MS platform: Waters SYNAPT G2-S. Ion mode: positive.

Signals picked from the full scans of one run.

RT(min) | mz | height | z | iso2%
0.12 | 85.0130 | 1.3e3 | - | -
0.14 | 355.2223 | 1.6e3 | - | -
0.16 | 437.2593 | 1.9e3 | - | -
0.16 | 350.8923 | 1.6e3 | - | -
0.16 | 117.0216 | 1.2e3 | - | -
0.17 | 250.9115 | 1.8e3 | - | -
0.17 | 313.2120 | 1.5e3 | - | -
0.17 | 639.6097 | 1.4e3 | - | -
0.17 | 504.1506 | 1.3e3 | - | -
0.21 | 455.3118 | 1.6e3 | - | -
0.21 | 537.1638 | 1.2e3 | - | -
0.23 | 429.2952 | 1.5e3 | - | -
0.23 | 657.3075 | 1.4e3 | - | -
0.23 | 112.0950 | 1.4e3 | - | -
0.24 | 293.1745 | 2.1e3 | - | -
0.24 | 381.1755 | 1.7e3 | - | -
0.24 | 411.1404 | 1.4e3 | - | -
0.24 | 175.0454 | 1.3e3 | - | -
0.24 | 211.0639 | 1.1e3 | - | -
0.26 | 219.0476 | 1.6e3 | - | -
0.26 | 595.1759 | 1.5e3 | - | -
0.28 | 266.9264 | 2.1e3 | - | -
0.28 | 471.2061 | 1.6e3 | - | -
0.28 | 114.0663 | 1.2e3 | - | -
0.28 | 230.2470 | 1.1e3 | - | -
0.36 | 307.0946 | 9.7e3 | - | -
0.38 | 801.1258 | 9.9e3 | - | -
0.38 | 817.0993 | 9.4e3 | - | -
0.38 | 366.9993 | 8.7e3 | - | -
0.38 | 527.2160 | 8.0e3 | - | -
0.38 | 918.3771 | 5.9e3 | - | -
0.40 | 437.1921 | 6.7e4 | 1 | -
0.40 | 581.1547 | 4.1e4 | 1 | 69
0.40 | 366.0457 | 3.8e4 | 1 | 49
0.40 | 831.1933 | 2.5e4 | - | -
0.40 | 295.1936 | 1.9e4 | - | -
0.40 | 687.1643 | 1.6e4 | - | -
0.40 | 737.1457 | 1.6e4 | - | -
0.40 | 453.1664 | 1.5e4 | - | -
0.40 | 146.9736 | 1.4e4 | - | -
